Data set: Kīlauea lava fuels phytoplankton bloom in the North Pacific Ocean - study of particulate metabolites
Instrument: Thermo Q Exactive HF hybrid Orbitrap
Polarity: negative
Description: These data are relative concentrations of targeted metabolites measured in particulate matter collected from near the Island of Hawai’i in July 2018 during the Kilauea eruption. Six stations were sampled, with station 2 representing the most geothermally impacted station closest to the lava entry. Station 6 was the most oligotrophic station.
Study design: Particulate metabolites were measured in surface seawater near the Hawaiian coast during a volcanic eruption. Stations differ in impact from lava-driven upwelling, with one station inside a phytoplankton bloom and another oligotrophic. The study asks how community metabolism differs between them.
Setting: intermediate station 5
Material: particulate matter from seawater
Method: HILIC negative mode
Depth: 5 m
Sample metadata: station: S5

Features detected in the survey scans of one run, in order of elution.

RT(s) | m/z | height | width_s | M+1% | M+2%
591 | 184.8936 | 7.8e4 | 47 | - | -
591 | 238.7926 | 6.6e4 | 31 | - | -
591 | 96.9534 | 6.3e4 | 21 | - | -
591 | 335.9025 | 5.7e4 | 7 | - | -
592 | 330.9195 | 2.8e5 | 35 | 27 | -
592 | 190.8766 | 1.9e5 | 49 | - | -
592 | 240.7897 | 1.1e5 | 26 | - | -
592 | 284.7682 | 9.9e4 | 21 | - | -
592 | 316.7381 | 9.9e4 | 25 | - | -
592 | 270.7596 | 9.7e4 | 27 | - | -
592 | 189.8802 | 9.0e4 | 31 | - | -
592 | 216.8562 | 8.0e4 | 22 | - | -
592 | 282.7711 | 7.7e4 | 24 | - | -
592 | 292.8684 | 7.5e4 | 30 | - | -
592 | 160.8414 | 5.5e4 | 8 | - | -
593 | 318.7352 | 3.2e5 | 13 | 33 | 100
593 | 230.8033 | 2.4e5 | 25 | 20 | -
593 | 170.9131 | 2.0e5 | 68 | - | -
593 | 324.7269 | 1.1e5 | 23 | - | -
593 | 212.8618 | 1.0e5 | 25 | - | -
593 | 323.7303 | 7.2e4 | 25 | - | -
593 | 223.8156 | 3.2e5 | 28 | - | -
593 | 192.8738 | 6.4e4 | 11 | - | -
593 | 94.9300 | 4.4e4 | 9 | - | -
594 | 186.8823 | 2.7e5 | 56 | - | -
594 | 168.9159 | 2.3e5 | 64 | - | -
594 | 107.0352 | 1.8e5 | 4 | - | -
595 | 258.9213 | 2.9e5 | 45 | - | -
595 | 229.8071 | 2.0e5 | 28 | - | -
595 | 290.8712 | 1.4e5 | 24 | - | -
595 | 321.7333 | 1.1e5 | 21 | - | -
595 | 214.9446 | 7.5e4 | 12 | - | -
595 | 149.0447 | 6.0e4 | 9 | - | -
595 | 286.7656 | 5.0e4 | 12 | - | -
596 | 60.9475 | 5.9e4 | 16 | - | -
596 | 61.0360 | 5.5e4 | 14 | - | -
596 | 180.0443 | 5.0e4 | 6 | - | -
597 | 276.9320 | 1.3e5 | 35 | - | -
597 | 242.7867 | 7.8e4 | 31 | - | -
597 | 337.8987 | 5.7e4 | 14 | - | -
597 | 116.9167 | 5.2e4 | 17 | - | -
597 | 60.9742 | 5.1e4 | 14 | - | -
597 | 61.0096 | 4.9e4 | 6 | - | -
598 | 94.9240 | 3.2e5 | 35 | - | -
598 | 116.9275 | 7.7e4 | 46 | - | -
598 | 133.8831 | 6.2e4 | 14 | - | -
598 | 605.5429 | 6.0e4 | 32 | - | -
598 | 169.9167 | 5.6e4 | 35 | - | -
598 | 288.9175 | 4.9e4 | 15 | - | -
598 | 102.0549 | 4.2e4 | 6 | - | -
599 | 289.9090 | 9.5e4 | 40 | - | -
599 | 259.9212 | 7.1e4 | 17 | - | -
599 | 60.8713 | 6.2e4 | 7 | - | -
600 | 234.9217 | 2.1e5 | 44 | - | -
600 | 130.8604 | 8.8e4 | 16 | - | -
600 | 227.7500 | 8.2e4 | 18 | - | -
600 | 230.9146 | 4.5e4 | 8 | - | -
601 | 332.9166 | 1.5e5 | 26 | - | -
601 | 228.9173 | 8.8e4 | 10 | - | -
601 | 293.8915 | 8.5e4 | 27 | - | -
601 | 128.5156 | 8.3e4 | 6 | - | -
601 | 130.5038 | 8.2e4 | 14 | - | -
601 | 197.8075 | 4.8e4 | 14 | - | -
602 | 308.8602 | 3.4e5 | 22 | 27 | 78
602 | 171.0657 | 1.9e5 | 9 | - | -
602 | 127.0755 | 1.1e5 | 11 | - | -
602 | 312.8546 | 1.0e5 | 10 | - | -
603 | 364.8898 | 3.3e5 | 42 | 22 | 50
603 | 233.9243 | 3.1e5 | 41 | 22 | -
603 | 306.8631 | 2.1e5 | 15 | 33 | -
603 | 216.9340 | 2.0e5 | 10 | - | -
603 | 346.8800 | 1.0e5 | 42 | - | -
603 | 128.8641 | 8.2e4 | 11 | - | -
603 | 168.8355 | 4.4e4 | 7 | - | -
604 | 310.9025 | 3.2e5 | 44 | 25 | 17
604 | 442.8672 | 9.7e4 | 11 | - | -
604 | 290.9062 | 9.1e4 | 11 | - | -
604 | 128.9184 | 8.7e4 | 34 | - | -
604 | 269.9014 | 5.6e4 | 4 | - | -
604 | 101.0233 | 3.3e4 | 10 | - | -
604 | 287.9119 | 2.6e5 | 37 | - | -
604 | 268.9019 | 2.4e5 | 41 | - | -
604 | 127.0503 | 8.1e4 | 13 | - | -
604 | 294.8885 | 5.4e4 | 8 | - | -
604 | 197.9576 | 5.1e4 | 29 | - | -
604 | 605.5175 | 5.1e4 | 35 | - | -
605 | 370.8693 | 2.3e5 | 24 | 27 | -
605 | 170.9963 | 1.9e5 | 27 | - | -
605 | 115.9198 | 6.1e4 | 54 | - | -
605 | 210.0592 | 4.5e4 | 5 | - | -
605 | 73.0283 | 4.4e4 | 13 | - | -
606 | 270.8989 | 1.2e5 | 27 | - | -
606 | 155.9461 | 5.9e4 | 12 | - | -
606 | 626.1573 | 5.8e4 | 45 | - | -
607 | 292.8919 | 3.3e5 | 43 | - | -
607 | 187.0971 | 2.2e5 | 8 | - | -
607 | 196.8012 | 1.1e5 | 7 | - | -
607 | 112.9982 | 7.0e4 | 18 | - | -
607 | 156.9965 | 6.6e4 | 18 | - | -
607 | 626.1317 | 5.3e4 | 17 | - | -
607 | 192.8738 | 5.3e4 | 8 | - | -
607 | 72.9919 | 5.0e4 | 19 | - | -
607 | 77.9685 | 4.3e4 | 7 | - | -
607 | 139.9209 | 3.5e4 | 14 | - | -
608 | 213.9485 | 5.7e4 | 10 | - | -
608 | 319.7362 | 5.6e4 | 9 | - | -
609 | 248.9250 | 9.8e4 | 10 | - | -
609 | 316.7380 | 6.7e4 | 12 | - | -
610 | 257.9392 | 2.8e5 | 4 | - | -
610 | 346.8716 | 2.2e5 | 6 | - | -
610 | 166.8350 | 2.2e5 | 4 | - | -
610 | 175.8394 | 7.6e4 | 9 | - | -
610 | 424.8570 | 7.4e4 | 21 | - | -
610 | 430.8362 | 6.8e4 | 33 | - | -
610 | 138.0187 | 5.4e4 | 15 | - | -
610 | 256.2364 | 3.7e4 | 14 | - | -
610 | 95.9190 | 3.6e4 | 12 | - | -
611 | 214.9450 | 2.1e5 | 14 | - | -
611 | 250.9218 | 7.6e4 | 15 | - | -
611 | 116.9166 | 6.9e4 | 38 | - | -
611 | 137.9173 | 5.5e4 | 15 | - | -
611 | 215.0327 | 5.5e4 | 8 | - | -
612 | 128.5154 | 7.8e4 | 8 | - | -
612 | 368.8489 | 5.7e4 | 26 | - | -
612 | 214.0808 | 4.8e4 | 20 | - | -
613 | 171.9140 | 7.1e4 | 35 | - | -
613 | 435.9234 | 6.5e4 | 10 | - | -
614 | 302.0290 | 1.6e5 | 11 | - | -
614 | 433.9257 | 1.6e5 | 9 | - | -
614 | 311.1617 | 1.1e5 | 14 | - | -
614 | 304.0264 | 8.1e4 | 9 | - | -
614 | 268.7621 | 6.0e4 | 7 | - | -
614 | 188.9030 | 5.0e4 | 8 | - | -
615 | 245.0435 | 1.0e5 | 27 | - | -
615 | 431.9290 | 8.5e4 | 11 | - | -
615 | 234.9294 | 4.3e4 | 25 | - | -
615 | 205.8493 | 3.9e4 | 10 | - | -
615 | 96.9533 | 3.4e4 | 9 | - | -
616 | 227.7491 | 7.2e4 | 9 | - | -
616 | 280.0597 | 5.2e4 | 8 | - | -
616 | 84.0079 | 3.4e4 | 8 | - | -
617 | 342.0000 | 1.5e5 | 11 | - | -
617 | 226.0720 | 1.4e5 | 8 | - | -
617 | 182.0816 | 1.1e5 | 10 | - | -
618 | 200.0926 | 1.3e5 | 10 | - | -
618 | 167.0578 | 8.2e4 | 11 | - | -
618 | 348.8764 | 4.5e4 | 8 | - | -
618 | 60.9569 | 3.7e4 | 13 | - | -
619 | 194.8036 | 1.4e5 | 73 | - | -
619 | 311.9023 | 6.5e4 | 14 | - | -
619 | 355.9582 | 4.9e4 | 18 | - | -
619 | 173.9569 | 4.4e4 | 17 | - | -
620 | 291.0672 | 1.3e5 | 11 | - | -
620 | 128.5155 | 8.8e4 | 7 | - | -
620 | 61.0011 | 8.7e4 | 8 | - | -
620 | 108.9009 | 7.6e4 | 41 | - | -
620 | 132.8570 | 5.0e4 | 7 | - | -
620 | 133.2805 | 4.7e4 | 7 | - | -
620 | 331.9192 | 3.6e4 | 8 | - | -
621 | 130.5038 | 1.1e5 | 6 | - | -
621 | 218.0517 | 5.7e4 | 12 | - | -
622 | 289.0700 | 3.4e5 | 11 | - | -
622 | 96.9271 | 4.6e4 | 46 | - | -
622 | 216.8563 | 4.4e4 | 7 | - | -
622 | 190.8999 | 3.4e4 | 7 | - | -
623 | 213.0731 | 5.2e4 | 8 | - | -
623 | 130.9990 | 3.3e4 | 10 | - | -
624 | 112.9845 | 6.6e4 | 49 | - | -
625 | 219.0454 | 2.6e5 | 15 | - | -
625 | 72.9919 | 4.7e4 | 11 | - | -
626 | 181.0712 | 1.0e5 | 20 | - | -
627 | 130.5036 | 7.6e4 | 6 | - | -
627 | 115.0755 | 5.0e4 | 8 | - | -
627 | 60.8694 | 4.4e4 | 5 | - | -
628 | 139.9208 | 3.8e4 | 6 | - | -
630 | 110.8979 | 3.2e4 | 12 | - | -
630 | 130.5039 | 1.3e5 | 4 | - | -
630 | 128.5157 | 1.2e5 | 6 | - | -
630 | 177.0398 | 5.5e4 | 12 | - | -
630 | 132.4921 | 5.4e4 | 13 | - | -
633 | 287.1253 | 3.6e5 | 9 | 12 | -
633 | 187.0607 | 2.5e5 | 10 | - | -
633 | 250.9316 | 6.7e4 | 11 | - | -
633 | 280.9844 | 5.8e4 | 5 | - | -
633 | 183.9599 | 5.3e4 | 5 | - | -
633 | 181.9625 | 5.0e4 | 7 | - | -
634 | 248.9345 | 1.0e5 | 6 | - | -
634 | 155.0107 | 7.3e4 | 9 | - | -
634 | 306.8808 | 7.2e4 | 6 | - | -
634 | 371.8691 | 3.5e4 | 11 | - | -
635 | 308.8779 | 8.8e4 | 9 | - | -
635 | 140.0013 | 6.2e4 | 14 | - | -
635 | 112.9983 | 5.1e4 | 17 | - | -
635 | 87.0076 | 4.2e4 | 21 | - | -
636 | 130.5035 | 1.0e5 | 15 | - | -
636 | 99.0076 | 7.7e4 | 11 | - | -
636 | 137.9172 | 6.6e4 | 17 | - | -
639 | 127.8965 | 5.8e4 | 14 | - | -
640 | 192.8056 | 6.7e4 | 58 | - | -
640 | 132.0556 | 5.9e4 | 10 | - | -
640 | 189.8802 | 4.9e4 | 13 | - | -
641 | 123.9010 | 3.0e5 | 25 | - | -
641 | 99.9247 | 1.2e5 | 10 | - | -
641 | 72.9919 | 3.0e4 | 6 | - | -
642 | 204.8251 | 6.2e4 | 30 | - | -
643 | 198.9540 | 2.3e5 | 25 | - | -
644 | 215.0327 | 2.1e5 | 16 | - | -
644 | 167.0125 | 6.7e4 | 12 | - | -
644 | 332.9167 | 5.3e4 | 12 | - | -
645 | 135.9202 | 7.6e4 | 10 | - | -
645 | 517.9910 | 7.4e4 | 8 | - | -
645 | 782.3422 | 6.5e4 | 8 | - | -
645 | 803.3395 | 5.2e4 | 9 | - | -
645 | 207.8464 | 5.1e4 | 8 | - | -
646 | 128.5152 | 1.1e5 | 6 | - | -
646 | 217.0296 | 7.9e4 | 13 | - | -
647 | 130.5038 | 1.4e5 | 7 | - | -
647 | 283.1303 | 6.9e4 | 7 | - | -
647 | 75.0075 | 3.8e4 | 9 | - | -
648 | 236.1141 | 1.6e5 | 6 | - | -
648 | 327.1204 | 1.5e5 | 9 | - | -
648 | 135.9439 | 3.6e4 | 6 | - | -
649 | 286.1068 | 1.8e5 | 9 | - | -
649 | 625.9936 | 8.9e4 | 6 | - | -
649 | 597.4947 | 6.3e4 | 13 | - | -
650 | 125.8990 | 1.1e5 | 26 | - | -
650 | 784.3396 | 7.1e4 | 5 | - | -
650 | 623.9972 | 5.9e4 | 15 | - | -
651 | 836.0098 | 1.7e5 | 6 | - | -
651 | 697.3309 | 1.1e5 | 8 | - | -
651 | 460.9932 | 1.1e5 | 13 | - | -
651 | 835.3447 | 9.3e4 | 16 | - | -
651 | 730.0043 | 8.1e4 | 7 | - | -
651 | 551.9951 | 8.0e4 | 7 | - | -
651 | 517.3251 | 7.4e4 | 5 | - | -
651 | 606.3282 | 4.9e4 | 8 | - | -
652 | 498.3259 | 2.3e5 | 12 | - | -
652 | 154.0171 | 2.1e5 | 10 | - | -
652 | 245.0433 | 2.0e5 | 6 | - | -
652 | 840.0040 | 1.9e5 | 13 | - | -
652 | 330.4818 | 1.9e5 | 16 | - | -
652 | 694.0031 | 1.8e5 | 13 | - | -
652 | 355.9847 | 1.7e5 | 12 | - | -
652 | 354.9865 | 1.4e5 | 16 | - | -
652 | 346.8793 | 1.3e5 | 5 | - | -
652 | 785.0051 | 1.2e5 | 13 | - | -
652 | 659.9990 | 8.0e4 | 8 | - | -
652 | 383.4854 | 6.5e4 | 8 | - | -
652 | 436.4879 | 6.1e4 | 8 | - | -
652 | 598.4946 | 5.4e4 | 8 | - | -
653 | 288.9095 | 3.6e5 | 7 | - | -
653 | 292.8920 | 2.8e5 | 6 | - | -
653 | 172.9574 | 2.7e5 | 9 | - | -
653 | 364.8899 | 2.5e5 | 5 | - | -
653 | 499.6572 | 2.2e5 | 12 | - | -
653 | 838.6727 | 2.1e5 | 11 | - | -
653 | 329.4832 | 2.0e5 | 17 | - | -
653 | 310.9025 | 2.0e5 | 6 | - | -
653 | 233.9243 | 2.0e5 | 6 | - | -
653 | 301.9830 | 2.0e5 | 12 | - | -
653 | 268.9019 | 1.8e5 | 6 | - | -
653 | 303.9802 | 1.8e5 | 5 | - | -
653 | 234.9217 | 1.8e5 | 5 | - | -
653 | 839.3386 | 1.7e5 | 11 | - | -
653 | 837.0086 | 1.6e5 | 15 | - | -
653 | 209.9341 | 1.5e5 | 5 | - | -
653 | 497.6599 | 1.4e5 | 11 | - | -
653 | 641.6647 | 1.4e5 | 10 | - | -
653 | 370.8693 | 1.3e5 | 5 | - | -
653 | 357.9822 | 1.3e5 | 5 | - | -
653 | 500.9883 | 1.0e5 | 10 | - | -
653 | 270.8988 | 9.9e4 | 5 | - | -
653 | 199.9698 | 9.8e4 | 16 | - | -
653 | 382.4868 | 9.5e4 | 6 | - | -
653 | 660.6645 | 8.8e4 | 13 | - | -
653 | 366.8869 | 8.7e4 | 5 | - | -
653 | 604.9968 | 8.5e4 | 5 | - | -
653 | 299.9861 | 7.8e4 | 14 | - | -
653 | 800.6741 | 6.8e4 | 13 | - | -
653 | 178.9489 | 6.4e4 | 6 | - | -
653 | 74.9390 | 3.6e5 | 18 | - | -
653 | 838.0074 | 2.7e5 | 16 | - | -
653 | 130.8607 | 2.5e5 | 14 | - | -
653 | 287.9119 | 1.8e5 | 5 | - | -
653 | 106.9217 | 1.6e5 | 11 | - | -
653 | 91.9656 | 1.3e5 | 16 | - | -
653 | 802.6717 | 1.1e5 | 13 | - | -
653 | 490.4898 | 1.0e5 | 11 | - | -
653 | 358.9807 | 7.6e4 | 6 | - | -
653 | 110.9157 | 5.1e4 | 6 | - | -
654 | 82.9530 | 1.5e5 | 5 | - | -
654 | 227.7530 | 1.2e5 | 19 | - | -
654 | 552.6602 | 1.2e5 | 10 | - | -
654 | 550.6615 | 8.5e4 | 6 | - | -
654 | 142.9144 | 7.4e4 | 26 | - | -
655 | 836.6756 | 2.3e5 | 7 | - | -
655 | 426.9886 | 1.0e5 | 14 | - | -
655 | 802.0063 | 9.9e4 | 14 | - | -
655 | 95.9191 | 9.2e4 | 16 | - | -
655 | 551.3290 | 8.6e4 | 11 | - | -
655 | 130.9985 | 8.2e4 | 9 | - | -
655 | 130.7779 | 6.6e4 | 20 | - | -
656 | 256.7674 | 3.6e5 | 8 | - | -
656 | 130.9162 | 2.5e5 | 15 | - | -
656 | 131.2744 | 2.5e5 | 11 | - | -
656 | 123.9483 | 2.5e5 | 14 | - | -
656 | 130.5038 | 2.4e5 | 9 | - | -
656 | 125.9454 | 2.4e5 | 14 | - | -
656 | 129.2685 | 2.3e5 | 16 | - | -
656 | 695.3345 | 2.2e5 | 13 | - | -
656 | 694.6685 | 2.0e5 | 11 | - | -
656 | 127.9425 | 1.2e5 | 10 | - | -
656 | 250.9766 | 1.1e5 | 12 | - | -
656 | 692.6711 | 1.1e5 | 8 | - | -
656 | 640.3333 | 1.0e5 | 6 | - | -
656 | 642.3305 | 1.0e5 | 13 | - | -
656 | 132.4919 | 9.6e4 | 13 | - | -
656 | 605.6637 | 9.1e4 | 10 | - | -
656 | 130.7787 | 8.2e4 | 6 | - | -
657 | 498.9916 | 2.9e5 | 6 | - | -
657 | 837.3414 | 2.4e5 | 11 | - | -
657 | 254.7703 | 2.1e5 | 10 | - | -
657 | 500.3230 | 1.8e5 | 12 | - | -
657 | 783.0069 | 1.7e5 | 12 | - | -
657 | 803.3371 | 1.6e5 | 8 | - | -
657 | 553.3260 | 1.5e5 | 11 | - | -
657 | 658.6662 | 1.1e5 | 13 | - | -
657 | 623.9961 | 8.9e4 | 5 | - | -
657 | 128.7833 | 8.9e4 | 13 | - | -
658 | 197.9728 | 3.6e5 | 16 | - | -
658 | 150.8599 | 2.5e5 | 12 | - | -
658 | 258.7643 | 2.3e5 | 8 | - | -
658 | 345.1311 | 1.8e5 | 5 | - | -
658 | 515.9930 | 1.7e5 | 10 | - | -
658 | 93.9220 | 1.5e5 | 13 | - | -
658 | 783.6728 | 1.0e5 | 16 | - | -
658 | 240.7895 | 9.6e4 | 7 | - | -
658 | 246.9825 | 9.4e4 | 16 | - | -
658 | 256.9667 | 9.1e4 | 4 | - | -
658 | 260.7613 | 9.0e4 | 10 | - | -
658 | 96.9210 | 8.0e4 | 5 | - | -
659 | 135.0289 | 2.5e5 | 7 | - | -
659 | 128.5154 | 2.2e5 | 12 | - | -
659 | 328.4847 | 2.1e5 | 12 | - | -
659 | 462.9902 | 2.1e5 | 5 | - | -
659 | 696.0003 | 1.9e5 | 12 | - | -
659 | 409.9870 | 1.7e5 | 12 | - | -
659 | 356.9835 | 1.7e5 | 15 | - | -
659 | 516.6587 | 1.6e5 | 9 | - | -
659 | 693.3367 | 1.5e5 | 10 | - | -
659 | 517.9905 | 1.4e5 | 9 | - | -
659 | 108.9187 | 1.4e5 | 13 | - | -
659 | 327.4865 | 1.1e5 | 6 | - | -
659 | 227.7483 | 1.1e5 | 14 | - | -
659 | 697.9957 | 1.0e5 | 5 | - | -
659 | 133.2806 | 9.8e4 | 15 | - | -
659 | 804.0034 | 9.1e4 | 16 | - | -
659 | 301.1410 | 8.7e4 | 4 | - | -
659 | 382.4863 | 7.4e4 | 4 | - | -
659 | 238.7925 | 5.3e4 | 5 | - | -
660 | 464.9872 | 1.3e5 | 5 | - | -
661 | 174.0766 | 1.0e5 | 5 | - | -
662 | 88.0393 | 2.5e5 | 9 | - | -
662 | 130.0612 | 1.1e5 | 8 | - | -
662 | 99.9247 | 1.1e5 | 4 | - | -
662 | 225.9820 | 9.6e4 | 4 | - | -
663 | 172.8410 | 2.8e5 | 3 | - | -
663 | 171.9139 | 1.7e5 | 4 | - | -
663 | 160.8414 | 1.2e5 | 4 | - | -
663 | 94.9300 | 1.0e5 | 16 | - | -
663 | 116.9166 | 7.9e4 | 5 | - | -
663 | 169.8334 | 3.4e5 | 5 | - | -
663 | 167.8361 | 2.8e5 | 4 | - | -
663 | 169.9167 | 1.8e5 | 5 | - | -
663 | 172.9105 | 1.8e5 | 8 | - | -
663 | 195.8106 | 1.4e5 | 5 | - | -
663 | 257.9393 | 1.4e5 | 13 | - | -
663 | 135.8939 | 1.2e5 | 7 | - | -
663 | 138.8593 | 1.1e5 | 10 | - | -
663 | 162.8384 | 1.0e5 | 4 | - | -
664 | 170.8327 | 2.2e5 | 12 | - | -
664 | 197.8076 | 2.1e5 | 4 | - | -
664 | 110.9335 | 1.9e5 | 21 | - | -
664 | 171.8309 | 1.8e5 | 4 | - | -
664 | 168.8356 | 1.3e5 | 12 | - | -
664 | 172.8296 | 1.2e5 | 5 | - | -
664 | 226.9070 | 1.0e5 | 18 | - | -
664 | 199.8048 | 9.5e4 | 4 | - | -
665 | 166.9273 | 2.3e5 | 30 | - | -
665 | 122.9510 | 1.7e5 | 54 | - | -
665 | 114.9351 | 1.5e5 | 5 | - | -
665 | 168.9245 | 1.4e5 | 19 | - | -
665 | 178.9448 | 1.3e5 | 15 | - | -
665 | 209.9418 | 9.1e4 | 19 | - | -
665 | 154.0615 | 9.0e4 | 10 | - | -
665 | 91.0581 | 8.3e4 | 5 | - | -
665 | 71.0127 | 7.4e4 | 7 | - | -
665 | 60.9740 | 5.7e4 | 8 | - | -
665 | 226.9158 | 5.0e4 | 15 | - | -
665 | 211.9389 | 5.0e4 | 6 | - | -
